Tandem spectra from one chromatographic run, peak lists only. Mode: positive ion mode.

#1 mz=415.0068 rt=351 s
m/z: 120.0442 Int.: 2, m/z: 258.0009 Int.: 3, m/z: 259.0047 Int.: 7, m/z: 259.9973 Int.: 5, m/z: 261.0008 Int.: 7
m/z: 294.9664 Int.: 14, m/z: 295.9694 Int.: 24, m/z: 380.0386 Int.: 1, m/z: 387.0116 Int.: 2, m/z: 415.0070 Int.: 100

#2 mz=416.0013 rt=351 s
m/z: 120.0443 Int.: 2, m/z: 258.9888 Int.: 1, m/z: 259.9977 Int.: 14, m/z: 261.9966 Int.: 2, m/z: 295.9680 Int.: 2
m/z: 296.9634 Int.: 28, m/z: 388.0055 Int.: 1, m/z: 416.0015 Int.: 100

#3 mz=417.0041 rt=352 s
m/z: 101.0991 Int.: 1, m/z: 164.8708 Int.: 1, m/z: 259.9969 Int.: 7, m/z: 261.0011 Int.: 12, m/z: 282.8130 Int.: 1
m/z: 296.9635 Int.: 12, m/z: 297.9660 Int.: 21, m/z: 389.0151 Int.: 1, m/z: 412.2767 Int.: 1, m/z: 417.0039 Int.: 100

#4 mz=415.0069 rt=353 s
m/z: 120.0444 Int.: 1, m/z: 258.0006 Int.: 4, m/z: 259.0038 Int.: 6, m/z: 259.9971 Int.: 3, m/z: 261.0011 Int.: 7
m/z: 267.9563 Int.: 1, m/z: 294.9664 Int.: 12, m/z: 295.9696 Int.: 20, m/z: 387.0126 Int.: 1, m/z: 415.0069 Int.: 100

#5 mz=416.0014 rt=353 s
m/z: 120.0444 Int.: 1, m/z: 258.9882 Int.: 2, m/z: 259.9978 Int.: 16, m/z: 261.9943 Int.: 2, m/z: 295.9718 Int.: 2
m/z: 296.9633 Int.: 29, m/z: 388.0080 Int.: 1, m/z: 416.0014 Int.: 100

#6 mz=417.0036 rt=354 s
m/z: 120.0441 Int.: 1, m/z: 148.9537 Int.: 1, m/z: 221.0364 Int.: 2, m/z: 259.9966 Int.: 7, m/z: 261.0006 Int.: 8
m/z: 276.0173 Int.: 1, m/z: 296.9640 Int.: 11, m/z: 297.9659 Int.: 21, m/z: 332.7094 Int.: 1, m/z: 417.0040 Int.: 100

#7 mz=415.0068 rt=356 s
m/z: 120.0441 Int.: 1, m/z: 258.0004 Int.: 3, m/z: 259.0044 Int.: 6, m/z: 259.9975 Int.: 4, m/z: 261.0011 Int.: 6
m/z: 294.9664 Int.: 11, m/z: 295.9697 Int.: 21, m/z: 387.0112 Int.: 1, m/z: 415.0069 Int.: 100

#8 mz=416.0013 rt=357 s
m/z: 120.0442 Int.: 2, m/z: 259.9977 Int.: 16, m/z: 261.9944 Int.: 2, m/z: 269.9516 Int.: 1, m/z: 295.9684 Int.: 1
m/z: 296.9633 Int.: 29, m/z: 388.0064 Int.: 1, m/z: 416.0017 Int.: 100

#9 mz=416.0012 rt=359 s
m/z: 120.0443 Int.: 2, m/z: 258.9900 Int.: 1, m/z: 259.9979 Int.: 16, m/z: 261.9949 Int.: 2, m/z: 295.9686 Int.: 2
m/z: 296.9634 Int.: 29, m/z: 379.0371 Int.: 1, m/z: 388.0044 Int.: 1, m/z: 416.0015 Int.: 100

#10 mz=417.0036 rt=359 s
m/z: 259.9966 Int.: 6, m/z: 261.0009 Int.: 10, m/z: 296.9638 Int.: 14, m/z: 297.9656 Int.: 21, m/z: 417.0041 Int.: 100

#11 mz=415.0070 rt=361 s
m/z: 120.0441 Int.: 2, m/z: 258.0003 Int.: 4, m/z: 259.0046 Int.: 7, m/z: 259.9977 Int.: 5, m/z: 261.0007 Int.: 8
m/z: 294.9665 Int.: 13, m/z: 295.9697 Int.: 23, m/z: 387.0118 Int.: 1, m/z: 415.0069 Int.: 100

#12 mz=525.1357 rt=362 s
m/z: 292.9694 Int.: 3, m/z: 293.9698 Int.: 2, m/z: 390.0456 Int.: 2, m/z: 405.0646 Int.: 2, m/z: 406.0995 Int.: 2
m/z: 424.0030 Int.: 2, m/z: 425.0129 Int.: 18, m/z: 426.0190 Int.: 17, m/z: 439.0253 Int.: 2, m/z: 525.1351 Int.: 100

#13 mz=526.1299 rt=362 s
m/z: 143.0011 Int.: 10, m/z: 231.8204 Int.: 10, m/z: 278.0736 Int.: 10, m/z: 295.9685 Int.: 10, m/z: 299.2202 Int.: 10
m/z: 405.0675 Int.: 12, m/z: 415.0081 Int.: 12, m/z: 427.0095 Int.: 62, m/z: 428.0133 Int.: 100, m/z: 512.7803 Int.: 11

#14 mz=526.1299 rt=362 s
m/z: 161.9770 Int.: 12, m/z: 197.8903 Int.: 11, m/z: 211.8486 Int.: 12, m/z: 302.7624 Int.: 13, m/z: 428.0021 Int.: 54
m/z: 429.0092 Int.: 100

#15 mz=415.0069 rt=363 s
m/z: 120.0442 Int.: 1, m/z: 257.9998 Int.: 3, m/z: 259.0053 Int.: 5, m/z: 259.9975 Int.: 3, m/z: 261.0009 Int.: 6
m/z: 294.9663 Int.: 11, m/z: 295.9695 Int.: 20, m/z: 387.0100 Int.: 1, m/z: 415.0068 Int.: 100

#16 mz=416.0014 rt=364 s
m/z: 120.0444 Int.: 2, m/z: 258.9904 Int.: 2, m/z: 259.9977 Int.: 16, m/z: 261.9945 Int.: 2, m/z: 295.9693 Int.: 2
m/z: 296.9634 Int.: 33, m/z: 416.0015 Int.: 100

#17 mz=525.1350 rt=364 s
m/z: 305.2567 Int.: 2, m/z: 305.9774 Int.: 3, m/z: 306.9814 Int.: 2, m/z: 425.0147 Int.: 11, m/z: 426.0174 Int.: 20
m/z: 525.1348 Int.: 100

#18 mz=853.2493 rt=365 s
m/z: 91.0573 Int.: 100, m/z: 167.0554 Int.: 20, m/z: 225.0434 Int.: 23, m/z: 285.0082 Int.: 30, m/z: 286.0096 Int.: 20
m/z: 299.0617 Int.: 23, m/z: 300.0627 Int.: 17, m/z: 301.0587 Int.: 21, m/z: 356.0710 Int.: 9, m/z: 360.0293 Int.: 16

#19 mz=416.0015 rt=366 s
m/z: 120.0442 Int.: 2, m/z: 259.9982 Int.: 17, m/z: 261.9938 Int.: 3, m/z: 295.9688 Int.: 1, m/z: 296.9636 Int.: 32
m/z: 388.0066 Int.: 1, m/z: 416.0016 Int.: 100

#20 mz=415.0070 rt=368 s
m/z: 120.0443 Int.: 1, m/z: 257.9998 Int.: 3, m/z: 259.0048 Int.: 5, m/z: 259.9973 Int.: 3, m/z: 261.0014 Int.: 7
m/z: 294.9666 Int.: 12, m/z: 295.9696 Int.: 19, m/z: 387.0121 Int.: 1, m/z: 415.0071 Int.: 100

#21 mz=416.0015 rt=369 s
m/z: 120.0442 Int.: 2, m/z: 258.9907 Int.: 1, m/z: 259.9980 Int.: 17, m/z: 261.9949 Int.: 2, m/z: 295.9708 Int.: 2
m/z: 296.9635 Int.: 30, m/z: 388.0057 Int.: 1, m/z: 416.0016 Int.: 100

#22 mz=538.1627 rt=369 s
m/z: 91.0573 Int.: 84, m/z: 149.0446 Int.: 35, m/z: 167.0551 Int.: 90, m/z: 169.0523 Int.: 25, m/z: 225.0425 Int.: 16
m/z: 285.0271 Int.: 23, m/z: 299.0614 Int.: 71, m/z: 300.0603 Int.: 28, m/z: 301.0587 Int.: 100, m/z: 346.9749 Int.: 48

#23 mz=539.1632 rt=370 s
m/z: 91.0573 Int.: 88, m/z: 167.0553 Int.: 84, m/z: 168.0556 Int.: 43, m/z: 169.0517 Int.: 39, m/z: 299.0609 Int.: 59
m/z: 300.0612 Int.: 88, m/z: 301.0583 Int.: 100, m/z: 302.0587 Int.: 85, m/z: 346.9744 Int.: 32, m/z: 347.9733 Int.: 31

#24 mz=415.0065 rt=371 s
m/z: 120.0441 Int.: 2, m/z: 258.0005 Int.: 3, m/z: 259.0048 Int.: 6, m/z: 259.9971 Int.: 4, m/z: 261.0007 Int.: 7
m/z: 294.9660 Int.: 11, m/z: 295.9695 Int.: 24, m/z: 387.0117 Int.: 1, m/z: 415.0067 Int.: 100

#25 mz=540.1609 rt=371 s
m/z: 91.0572 Int.: 62, m/z: 167.0552 Int.: 48, m/z: 168.0562 Int.: 23, m/z: 169.0520 Int.: 33, m/z: 299.0608 Int.: 26
m/z: 300.0610 Int.: 26, m/z: 301.0589 Int.: 100, m/z: 302.0585 Int.: 31, m/z: 303.0570 Int.: 40, m/z: 348.9718 Int.: 20

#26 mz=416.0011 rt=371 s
m/z: 120.0441 Int.: 2, m/z: 258.9911 Int.: 2, m/z: 259.9977 Int.: 18, m/z: 261.9946 Int.: 2, m/z: 295.9680 Int.: 2
m/z: 296.9630 Int.: 33, m/z: 379.0354 Int.: 2, m/z: 388.0070 Int.: 1, m/z: 416.0013 Int.: 100

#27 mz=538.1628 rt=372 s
m/z: 91.0573 Int.: 75, m/z: 149.0446 Int.: 29, m/z: 167.0554 Int.: 85, m/z: 168.0560 Int.: 11, m/z: 169.0518 Int.: 26
m/z: 285.0285 Int.: 23, m/z: 299.0609 Int.: 90, m/z: 300.0621 Int.: 39, m/z: 301.0592 Int.: 100, m/z: 346.9747 Int.: 26

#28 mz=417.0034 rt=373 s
m/z: 259.9985 Int.: 6, m/z: 260.9993 Int.: 11, m/z: 296.9630 Int.: 8, m/z: 297.9657 Int.: 21, m/z: 417.0036 Int.: 100

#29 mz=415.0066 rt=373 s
m/z: 120.0439 Int.: 1, m/z: 257.9999 Int.: 4, m/z: 259.0044 Int.: 6, m/z: 259.9973 Int.: 4, m/z: 261.0003 Int.: 6
m/z: 294.9662 Int.: 13, m/z: 295.9692 Int.: 25, m/z: 387.0127 Int.: 2, m/z: 415.0065 Int.: 100

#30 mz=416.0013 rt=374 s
m/z: 120.0443 Int.: 3, m/z: 259.9979 Int.: 16, m/z: 261.9942 Int.: 2, m/z: 295.9684 Int.: 1, m/z: 296.9631 Int.: 31
m/z: 416.0013 Int.: 100

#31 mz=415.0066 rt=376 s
m/z: 120.0442 Int.: 1, m/z: 258.0002 Int.: 2, m/z: 259.0045 Int.: 6, m/z: 259.9968 Int.: 4, m/z: 261.0011 Int.: 6
m/z: 294.9663 Int.: 11, m/z: 295.9695 Int.: 20, m/z: 380.0380 Int.: 1, m/z: 387.0109 Int.: 1, m/z: 415.0066 Int.: 100

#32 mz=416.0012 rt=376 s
m/z: 120.0443 Int.: 2, m/z: 259.9977 Int.: 19, m/z: 261.9936 Int.: 2, m/z: 295.9688 Int.: 2, m/z: 296.9632 Int.: 35
m/z: 416.0011 Int.: 100

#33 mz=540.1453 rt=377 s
m/z: 193.1060 Int.: 7, m/z: 307.9724 Int.: 9, m/z: 308.9754 Int.: 9, m/z: 392.0379 Int.: 7, m/z: 407.0654 Int.: 8
m/z: 415.0097 Int.: 26, m/z: 426.0031 Int.: 8, m/z: 427.0068 Int.: 75, m/z: 428.0152 Int.: 100, m/z: 473.9622 Int.: 7

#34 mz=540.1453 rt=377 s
m/z: 80.9582 Int.: 8, m/z: 93.0697 Int.: 9, m/z: 138.1101 Int.: 8, m/z: 197.8221 Int.: 9, m/z: 283.7303 Int.: 8
m/z: 340.0023 Int.: 10, m/z: 391.0353 Int.: 10, m/z: 415.9974 Int.: 11, m/z: 427.9987 Int.: 60, m/z: 429.0068 Int.: 100

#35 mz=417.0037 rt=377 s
m/z: 120.0442 Int.: 2, m/z: 239.0562 Int.: 2, m/z: 259.9977 Int.: 4, m/z: 261.0009 Int.: 11, m/z: 296.9622 Int.: 13
m/z: 297.9662 Int.: 18, m/z: 320.3346 Int.: 2, m/z: 379.7578 Int.: 2, m/z: 417.0038 Int.: 100

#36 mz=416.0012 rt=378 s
m/z: 120.0442 Int.: 3, m/z: 259.9976 Int.: 13, m/z: 261.9936 Int.: 2, m/z: 295.9703 Int.: 2, m/z: 296.9631 Int.: 32
m/z: 416.0012 Int.: 100

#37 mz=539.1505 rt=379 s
m/z: 233.0309 Int.: 2, m/z: 242.1081 Int.: 2, m/z: 390.0443 Int.: 2, m/z: 424.0085 Int.: 2, m/z: 425.0134 Int.: 15
m/z: 426.0161 Int.: 21, m/z: 449.6516 Int.: 2, m/z: 539.1503 Int.: 100

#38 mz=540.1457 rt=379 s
m/z: 99.0419 Int.: 16, m/z: 107.9075 Int.: 18, m/z: 158.0914 Int.: 16, m/z: 206.0227 Int.: 18, m/z: 316.7451 Int.: 18
m/z: 357.1981 Int.: 16, m/z: 427.0103 Int.: 73, m/z: 428.0130 Int.: 100

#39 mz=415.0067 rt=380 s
m/z: 120.0442 Int.: 2, m/z: 258.0005 Int.: 4, m/z: 259.0041 Int.: 7, m/z: 259.9965 Int.: 3, m/z: 261.0000 Int.: 6
m/z: 294.9662 Int.: 11, m/z: 295.9694 Int.: 22, m/z: 387.0114 Int.: 1, m/z: 415.0067 Int.: 100

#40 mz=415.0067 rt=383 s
m/z: 120.0441 Int.: 1, m/z: 258.0012 Int.: 3, m/z: 259.0044 Int.: 4, m/z: 259.9973 Int.: 3, m/z: 261.0004 Int.: 7
m/z: 294.9661 Int.: 10, m/z: 295.9697 Int.: 20, m/z: 378.0433 Int.: 1, m/z: 387.0117 Int.: 2, m/z: 415.0066 Int.: 100

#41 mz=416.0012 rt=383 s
m/z: 120.0441 Int.: 2, m/z: 258.9898 Int.: 1, m/z: 259.9979 Int.: 16, m/z: 261.9941 Int.: 1, m/z: 295.9683 Int.: 1
m/z: 296.9633 Int.: 28, m/z: 388.0043 Int.: 2, m/z: 416.0013 Int.: 100

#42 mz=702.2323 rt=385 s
m/z: 91.0573 Int.: 100, m/z: 167.0552 Int.: 14, m/z: 225.0430 Int.: 22, m/z: 285.0073 Int.: 30, m/z: 286.0094 Int.: 11
m/z: 287.0073 Int.: 18, m/z: 299.0611 Int.: 34, m/z: 300.0608 Int.: 13, m/z: 301.0586 Int.: 21, m/z: 357.0672 Int.: 11

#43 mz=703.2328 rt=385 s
m/z: 91.0573 Int.: 100, m/z: 167.0550 Int.: 13, m/z: 225.0425 Int.: 27, m/z: 226.0426 Int.: 11, m/z: 285.0093 Int.: 26
m/z: 287.0072 Int.: 29, m/z: 299.0617 Int.: 24, m/z: 300.0612 Int.: 11, m/z: 301.0585 Int.: 24, m/z: 361.0229 Int.: 10

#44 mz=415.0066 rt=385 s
m/z: 120.0439 Int.: 1, m/z: 258.0001 Int.: 3, m/z: 259.0038 Int.: 6, m/z: 259.9972 Int.: 4, m/z: 261.0010 Int.: 6
m/z: 294.9662 Int.: 12, m/z: 295.9692 Int.: 21, m/z: 415.0066 Int.: 100

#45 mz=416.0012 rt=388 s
m/z: 120.0441 Int.: 2, m/z: 258.9894 Int.: 1, m/z: 259.9975 Int.: 15, m/z: 295.9678 Int.: 2, m/z: 296.9628 Int.: 30
m/z: 416.0013 Int.: 100

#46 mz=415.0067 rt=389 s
m/z: 120.0439 Int.: 1, m/z: 258.0002 Int.: 3, m/z: 259.0041 Int.: 7, m/z: 259.9978 Int.: 3, m/z: 261.0010 Int.: 6
m/z: 268.9584 Int.: 1, m/z: 294.9666 Int.: 12, m/z: 295.9696 Int.: 25, m/z: 387.0115 Int.: 1, m/z: 415.0065 Int.: 100

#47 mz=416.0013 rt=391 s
m/z: 120.0441 Int.: 1, m/z: 259.9979 Int.: 15, m/z: 295.9678 Int.: 1, m/z: 296.9633 Int.: 26, m/z: 379.0360 Int.: 1
m/z: 388.0052 Int.: 1, m/z: 416.0014 Int.: 100

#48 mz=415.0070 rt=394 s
m/z: 120.0445 Int.: 1, m/z: 258.0004 Int.: 4, m/z: 259.0043 Int.: 7, m/z: 259.9987 Int.: 4, m/z: 261.0009 Int.: 9
m/z: 294.9666 Int.: 12, m/z: 295.9693 Int.: 22, m/z: 387.0115 Int.: 2, m/z: 415.0069 Int.: 100

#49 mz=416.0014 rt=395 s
m/z: 120.0441 Int.: 2, m/z: 258.9907 Int.: 2, m/z: 259.9980 Int.: 17, m/z: 261.9953 Int.: 1, m/z: 295.9714 Int.: 2
m/z: 296.9633 Int.: 30, m/z: 388.0063 Int.: 1, m/z: 416.0015 Int.: 100

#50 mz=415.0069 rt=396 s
m/z: 120.0444 Int.: 1, m/z: 258.0003 Int.: 3, m/z: 259.0045 Int.: 4, m/z: 259.9977 Int.: 5, m/z: 261.0012 Int.: 6
m/z: 294.9666 Int.: 11, m/z: 295.9691 Int.: 21, m/z: 387.0118 Int.: 1, m/z: 415.0068 Int.: 100

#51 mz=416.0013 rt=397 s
m/z: 120.0443 Int.: 1, m/z: 258.9884 Int.: 1, m/z: 259.9978 Int.: 19, m/z: 261.9951 Int.: 2, m/z: 296.9633 Int.: 33
m/z: 416.0013 Int.: 100

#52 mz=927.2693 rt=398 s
m/z: 91.0573 Int.: 100, m/z: 92.0567 Int.: 13, m/z: 167.0547 Int.: 23, m/z: 225.0421 Int.: 13, m/z: 285.0081 Int.: 32
m/z: 286.0096 Int.: 19, m/z: 287.0066 Int.: 14, m/z: 299.0605 Int.: 20, m/z: 301.0590 Int.: 16, m/z: 359.0273 Int.: 13

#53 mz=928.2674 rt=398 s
m/z: 91.0573 Int.: 100, m/z: 167.0546 Int.: 11, m/z: 225.0424 Int.: 10, m/z: 285.0088 Int.: 10, m/z: 286.0092 Int.: 7
m/z: 287.0060 Int.: 10, m/z: 299.0621 Int.: 12, m/z: 301.0593 Int.: 21, m/z: 359.0277 Int.: 10, m/z: 361.0240 Int.: 10

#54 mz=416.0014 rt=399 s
m/z: 120.0439 Int.: 2, m/z: 259.9977 Int.: 15, m/z: 261.9939 Int.: 3, m/z: 295.9675 Int.: 1, m/z: 296.9633 Int.: 31
m/z: 388.0081 Int.: 1, m/z: 416.0013 Int.: 100

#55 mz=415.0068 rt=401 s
m/z: 120.0444 Int.: 1, m/z: 257.9998 Int.: 2, m/z: 259.0040 Int.: 5, m/z: 259.9978 Int.: 3, m/z: 261.0003 Int.: 7
m/z: 294.9665 Int.: 10, m/z: 295.9692 Int.: 19, m/z: 343.0552 Int.: 1, m/z: 387.0112 Int.: 1, m/z: 415.0066 Int.: 100

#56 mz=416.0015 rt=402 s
m/z: 120.0442 Int.: 2, m/z: 259.9976 Int.: 16, m/z: 296.9630 Int.: 32, m/z: 416.0013 Int.: 100

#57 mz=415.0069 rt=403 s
m/z: 120.0443 Int.: 2, m/z: 258.0005 Int.: 5, m/z: 259.0042 Int.: 5, m/z: 259.9967 Int.: 3, m/z: 261.0011 Int.: 7
m/z: 294.9662 Int.: 13, m/z: 295.9696 Int.: 23, m/z: 387.0127 Int.: 1, m/z: 415.0066 Int.: 100

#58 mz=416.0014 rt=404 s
m/z: 120.0443 Int.: 3, m/z: 259.9973 Int.: 20, m/z: 261.9988 Int.: 1, m/z: 295.9697 Int.: 1, m/z: 296.9632 Int.: 33
m/z: 416.0014 Int.: 100

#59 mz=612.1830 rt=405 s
m/z: 91.0573 Int.: 100, m/z: 93.0542 Int.: 11, m/z: 149.0442 Int.: 11, m/z: 167.0554 Int.: 21, m/z: 239.0943 Int.: 18
m/z: 285.0074 Int.: 25, m/z: 286.0091 Int.: 11, m/z: 287.0066 Int.: 25, m/z: 299.0614 Int.: 14, m/z: 301.0584 Int.: 14

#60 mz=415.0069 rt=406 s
m/z: 120.0445 Int.: 1, m/z: 121.0479 Int.: 1, m/z: 258.0010 Int.: 4, m/z: 259.0045 Int.: 5, m/z: 259.9974 Int.: 4
m/z: 261.0008 Int.: 7, m/z: 294.9665 Int.: 12, m/z: 295.9695 Int.: 21, m/z: 387.0117 Int.: 1, m/z: 415.0067 Int.: 100

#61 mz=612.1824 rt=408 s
m/z: 91.0573 Int.: 100, m/z: 149.0447 Int.: 10, m/z: 167.0552 Int.: 24, m/z: 239.0945 Int.: 17, m/z: 285.0075 Int.: 26
m/z: 286.0091 Int.: 12, m/z: 287.0065 Int.: 23, m/z: 299.0609 Int.: 16, m/z: 301.0586 Int.: 14, m/z: 357.0677 Int.: 10

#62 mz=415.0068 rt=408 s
m/z: 120.0440 Int.: 1, m/z: 258.0010 Int.: 5, m/z: 259.0038 Int.: 5, m/z: 259.9964 Int.: 3, m/z: 261.0005 Int.: 5
m/z: 268.9598 Int.: 1, m/z: 294.9662 Int.: 10, m/z: 295.9692 Int.: 21, m/z: 387.0115 Int.: 1, m/z: 415.0065 Int.: 100

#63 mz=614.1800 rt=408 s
m/z: 91.0573 Int.: 100, m/z: 92.0567 Int.: 10, m/z: 93.0541 Int.: 20, m/z: 167.0553 Int.: 16, m/z: 169.0526 Int.: 9
m/z: 241.0924 Int.: 13, m/z: 287.0069 Int.: 32, m/z: 301.0582 Int.: 19, m/z: 357.0675 Int.: 11, m/z: 359.0667 Int.: 10

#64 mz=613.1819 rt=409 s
m/z: 91.0573 Int.: 100, m/z: 93.0543 Int.: 13, m/z: 167.0546 Int.: 19, m/z: 240.0961 Int.: 13, m/z: 285.0078 Int.: 19
m/z: 286.0074 Int.: 20, m/z: 287.0056 Int.: 22, m/z: 300.0625 Int.: 11, m/z: 357.0663 Int.: 13, m/z: 358.0667 Int.: 13

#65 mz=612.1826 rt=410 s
m/z: 91.0573 Int.: 100, m/z: 167.0547 Int.: 20, m/z: 239.0952 Int.: 11, m/z: 268.9780 Int.: 12, m/z: 285.0072 Int.: 28
m/z: 286.0093 Int.: 14, m/z: 287.0062 Int.: 27, m/z: 299.0615 Int.: 15, m/z: 301.0581 Int.: 17, m/z: 357.0704 Int.: 11

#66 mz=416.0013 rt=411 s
m/z: 259.9975 Int.: 15, m/z: 261.9927 Int.: 1, m/z: 296.9630 Int.: 32, m/z: 416.0013 Int.: 100

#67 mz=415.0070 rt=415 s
m/z: 120.0442 Int.: 1, m/z: 258.0003 Int.: 2, m/z: 259.0045 Int.: 6, m/z: 259.9958 Int.: 1, m/z: 261.0011 Int.: 6
m/z: 294.9666 Int.: 11, m/z: 295.9693 Int.: 21, m/z: 387.0120 Int.: 1, m/z: 415.0067 Int.: 100

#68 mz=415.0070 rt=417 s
m/z: 120.0443 Int.: 1, m/z: 121.0476 Int.: 1, m/z: 258.0000 Int.: 3, m/z: 259.0043 Int.: 8, m/z: 259.9971 Int.: 4
m/z: 261.0005 Int.: 6, m/z: 294.9662 Int.: 10, m/z: 295.9696 Int.: 21, m/z: 387.0121 Int.: 1, m/z: 415.0067 Int.: 100

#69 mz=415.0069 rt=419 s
m/z: 258.0002 Int.: 3, m/z: 259.0054 Int.: 5, m/z: 259.9969 Int.: 4, m/z: 261.0005 Int.: 7, m/z: 294.9671 Int.: 11
m/z: 295.9695 Int.: 26, m/z: 387.0096 Int.: 1, m/z: 415.0069 Int.: 100

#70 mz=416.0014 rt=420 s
m/z: 120.0440 Int.: 2, m/z: 258.9905 Int.: 1, m/z: 259.9973 Int.: 18, m/z: 261.9946 Int.: 1, m/z: 296.9631 Int.: 30
m/z: 416.0009 Int.: 100

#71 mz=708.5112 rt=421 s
m/z: 327.0771 Int.: 82, m/z: 383.1401 Int.: 69, m/z: 439.2016 Int.: 83, m/z: 495.2655 Int.: 100, m/z: 525.4374 Int.: 4
m/z: 551.3263 Int.: 26, m/z: 555.8465 Int.: 5, m/z: 597.2820 Int.: 5

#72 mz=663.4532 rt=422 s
m/z: 147.1168 Int.: 4, m/z: 251.0468 Int.: 10, m/z: 327.0773 Int.: 100, m/z: 383.1397 Int.: 66, m/z: 439.2025 Int.: 76
m/z: 439.2605 Int.: 3, m/z: 495.2651 Int.: 93, m/z: 551.3256 Int.: 4

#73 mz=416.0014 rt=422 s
m/z: 120.0441 Int.: 2, m/z: 259.9972 Int.: 15, m/z: 295.9699 Int.: 1, m/z: 296.9627 Int.: 31, m/z: 416.0011 Int.: 100

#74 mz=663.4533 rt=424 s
m/z: 147.1169 Int.: 4, m/z: 251.0456 Int.: 7, m/z: 327.0777 Int.: 100, m/z: 383.1402 Int.: 71, m/z: 439.2027 Int.: 69
m/z: 495.2652 Int.: 83, m/z: 551.3265 Int.: 5

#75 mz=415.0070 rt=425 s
m/z: 257.9981 Int.: 1, m/z: 259.0046 Int.: 4, m/z: 259.9969 Int.: 4, m/z: 260.9998 Int.: 8, m/z: 266.9889 Int.: 1
m/z: 294.9662 Int.: 11, m/z: 295.9694 Int.: 18, m/z: 405.3728 Int.: 1, m/z: 415.0067 Int.: 100

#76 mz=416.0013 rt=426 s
m/z: 120.0445 Int.: 1, m/z: 132.8773 Int.: 1, m/z: 259.9976 Int.: 12, m/z: 280.3177 Int.: 1, m/z: 295.9699 Int.: 1
m/z: 296.9627 Int.: 22, m/z: 379.1427 Int.: 1, m/z: 388.0002 Int.: 1, m/z: 416.0011 Int.: 100

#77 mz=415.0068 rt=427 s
m/z: 81.9443 Int.: 1, m/z: 97.0871 Int.: 1, m/z: 134.1339 Int.: 1, m/z: 258.0003 Int.: 4, m/z: 259.0034 Int.: 7
m/z: 259.9971 Int.: 4, m/z: 261.0003 Int.: 7, m/z: 294.9661 Int.: 11, m/z: 295.9695 Int.: 19, m/z: 415.0067 Int.: 100

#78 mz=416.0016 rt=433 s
m/z: 120.0450 Int.: 1, m/z: 259.9978 Int.: 15, m/z: 295.9694 Int.: 1, m/z: 296.9631 Int.: 30, m/z: 416.0012 Int.: 100

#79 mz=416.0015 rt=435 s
m/z: 120.0440 Int.: 2, m/z: 194.9159 Int.: 1, m/z: 259.9974 Int.: 14, m/z: 261.9938 Int.: 3, m/z: 295.9685 Int.: 1
m/z: 296.9630 Int.: 30, m/z: 370.9047 Int.: 1, m/z: 416.0012 Int.: 100

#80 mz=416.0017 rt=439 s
m/z: 120.0438 Int.: 1, m/z: 134.8261 Int.: 1, m/z: 218.0994 Int.: 1, m/z: 259.9975 Int.: 15, m/z: 296.9630 Int.: 28
m/z: 324.0111 Int.: 1, m/z: 400.7274 Int.: 1, m/z: 416.0012 Int.: 100

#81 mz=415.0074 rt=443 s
m/z: 107.0757 Int.: 1, m/z: 258.0010 Int.: 5, m/z: 259.0032 Int.: 5, m/z: 259.9975 Int.: 2, m/z: 261.0007 Int.: 8
m/z: 293.7941 Int.: 1, m/z: 294.9666 Int.: 12, m/z: 295.9696 Int.: 26, m/z: 366.8395 Int.: 1, m/z: 415.0070 Int.: 100

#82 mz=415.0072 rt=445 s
m/z: 85.0911 Int.: 1, m/z: 159.7963 Int.: 1, m/z: 192.7690 Int.: 1, m/z: 258.0009 Int.: 2, m/z: 259.0037 Int.: 6
m/z: 259.9974 Int.: 4, m/z: 261.0009 Int.: 6, m/z: 294.9666 Int.: 14, m/z: 295.9696 Int.: 19, m/z: 415.0065 Int.: 100

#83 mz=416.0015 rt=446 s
m/z: 120.0440 Int.: 2, m/z: 133.8280 Int.: 1, m/z: 259.9969 Int.: 15, m/z: 295.9662 Int.: 1, m/z: 296.9631 Int.: 30
m/z: 416.0010 Int.: 100

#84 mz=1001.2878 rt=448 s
m/z: 91.0572 Int.: 100, m/z: 167.0554 Int.: 21, m/z: 225.0432 Int.: 21, m/z: 268.9782 Int.: 7, m/z: 285.0098 Int.: 29
m/z: 286.0099 Int.: 17, m/z: 299.0621 Int.: 29, m/z: 300.0644 Int.: 8, m/z: 359.0282 Int.: 9, m/z: 361.0261 Int.: 7

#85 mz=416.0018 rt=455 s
m/z: 85.0132 Int.: 1, m/z: 85.0438 Int.: 1, m/z: 120.0443 Int.: 2, m/z: 165.8499 Int.: 1, m/z: 259.9971 Int.: 14
m/z: 295.9675 Int.: 2, m/z: 296.9630 Int.: 28, m/z: 416.0012 Int.: 100

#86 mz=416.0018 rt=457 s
m/z: 120.0442 Int.: 2, m/z: 126.1125 Int.: 1, m/z: 194.8651 Int.: 1, m/z: 259.9980 Int.: 12, m/z: 296.9633 Int.: 29
m/z: 378.1819 Int.: 1, m/z: 404.2842 Int.: 1, m/z: 416.0016 Int.: 100

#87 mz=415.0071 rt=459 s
m/z: 120.0161 Int.: 1, m/z: 132.9153 Int.: 1, m/z: 230.2744 Int.: 1, m/z: 259.0041 Int.: 5, m/z: 259.9993 Int.: 2
m/z: 261.0009 Int.: 8, m/z: 294.9668 Int.: 10, m/z: 295.9696 Int.: 19, m/z: 327.0929 Int.: 1, m/z: 415.0069 Int.: 100

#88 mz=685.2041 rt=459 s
m/z: 91.0573 Int.: 100, m/z: 149.0446 Int.: 10, m/z: 167.0552 Int.: 28, m/z: 225.0428 Int.: 26, m/z: 226.0433 Int.: 8
m/z: 239.0945 Int.: 17, m/z: 285.0095 Int.: 12, m/z: 286.0088 Int.: 9, m/z: 359.0282 Int.: 24, m/z: 360.0286 Int.: 22

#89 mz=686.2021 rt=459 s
m/z: 91.0573 Int.: 100, m/z: 149.0449 Int.: 11, m/z: 167.0554 Int.: 30, m/z: 225.0424 Int.: 28, m/z: 227.0402 Int.: 10
m/z: 239.0949 Int.: 13, m/z: 285.0092 Int.: 12, m/z: 359.0287 Int.: 16, m/z: 360.0294 Int.: 11, m/z: 361.0260 Int.: 16

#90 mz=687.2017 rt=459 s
m/z: 91.0573 Int.: 100, m/z: 93.0546 Int.: 14, m/z: 149.0449 Int.: 7, m/z: 167.0554 Int.: 27, m/z: 225.0432 Int.: 21
m/z: 226.0431 Int.: 14, m/z: 227.0412 Int.: 11, m/z: 285.0097 Int.: 7, m/z: 361.0282 Int.: 15, m/z: 362.0281 Int.: 14

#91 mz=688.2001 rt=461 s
m/z: 91.0573 Int.: 100, m/z: 92.0564 Int.: 9, m/z: 93.0541 Int.: 25, m/z: 167.0550 Int.: 28, m/z: 225.0436 Int.: 17
m/z: 227.0398 Int.: 18, m/z: 241.0908 Int.: 9, m/z: 287.0075 Int.: 8, m/z: 361.0255 Int.: 24, m/z: 362.0260 Int.: 10

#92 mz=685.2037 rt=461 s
m/z: 91.0573 Int.: 100, m/z: 149.0448 Int.: 13, m/z: 167.0553 Int.: 31, m/z: 225.0428 Int.: 29, m/z: 226.0432 Int.: 10
m/z: 239.0948 Int.: 15, m/z: 285.0091 Int.: 15, m/z: 299.0613 Int.: 10, m/z: 359.0280 Int.: 24, m/z: 360.0287 Int.: 26

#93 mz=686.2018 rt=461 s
m/z: 91.0573 Int.: 100, m/z: 149.0446 Int.: 11, m/z: 167.0553 Int.: 33, m/z: 225.0428 Int.: 21, m/z: 227.0406 Int.: 8
m/z: 239.0948 Int.: 12, m/z: 285.0079 Int.: 12, m/z: 359.0280 Int.: 20, m/z: 360.0278 Int.: 11, m/z: 361.0262 Int.: 24

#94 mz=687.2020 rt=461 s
m/z: 91.0573 Int.: 100, m/z: 93.0542 Int.: 13, m/z: 167.0554 Int.: 27, m/z: 168.0559 Int.: 11, m/z: 225.0430 Int.: 20
m/z: 226.0434 Int.: 11, m/z: 227.0400 Int.: 12, m/z: 360.0271 Int.: 15, m/z: 361.0257 Int.: 19, m/z: 362.0262 Int.: 18

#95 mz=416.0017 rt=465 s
m/z: 120.0443 Int.: 2, m/z: 259.9977 Int.: 18, m/z: 261.9928 Int.: 2, m/z: 295.9692 Int.: 2, m/z: 296.9633 Int.: 38
m/z: 379.0359 Int.: 2, m/z: 388.0081 Int.: 2, m/z: 416.0013 Int.: 100

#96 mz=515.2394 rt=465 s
m/z: 83.9350 Int.: 4, m/z: 120.0447 Int.: 5, m/z: 162.1434 Int.: 4, m/z: 175.0863 Int.: 96, m/z: 179.0814 Int.: 4
m/z: 187.0861 Int.: 10, m/z: 190.0320 Int.: 100, m/z: 221.0740 Int.: 18, m/z: 394.7167 Int.: 4, m/z: 427.8064 Int.: 6

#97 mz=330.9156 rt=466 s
m/z: 182.8883 Int.: 33, m/z: 197.8753 Int.: 18, m/z: 199.8911 Int.: 44, m/z: 214.8779 Int.: 20, m/z: 217.9018 Int.: 50
m/z: 226.8775 Int.: 51, m/z: 244.8883 Int.: 100, m/z: 262.8990 Int.: 14, m/z: 266.8726 Int.: 51, m/z: 284.8834 Int.: 41

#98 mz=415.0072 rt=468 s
m/z: 92.1155 Int.: 1, m/z: 192.8392 Int.: 2, m/z: 258.0018 Int.: 3, m/z: 259.0042 Int.: 3, m/z: 261.0007 Int.: 7
m/z: 294.9673 Int.: 12, m/z: 295.9694 Int.: 23, m/z: 415.0067 Int.: 100

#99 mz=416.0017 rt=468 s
m/z: 84.9598 Int.: 3, m/z: 120.0441 Int.: 2, m/z: 190.9140 Int.: 6, m/z: 192.9103 Int.: 4, m/z: 233.1987 Int.: 2
m/z: 259.9973 Int.: 17, m/z: 296.9629 Int.: 31, m/z: 416.0012 Int.: 100

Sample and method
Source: Pseudomonas
Mass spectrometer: Q Exactive
Fraction: 21
Method: collision energy 40
Dataset: Fractions Pseudomonas
Tags: Bioactivity guided fractionation
MassIVE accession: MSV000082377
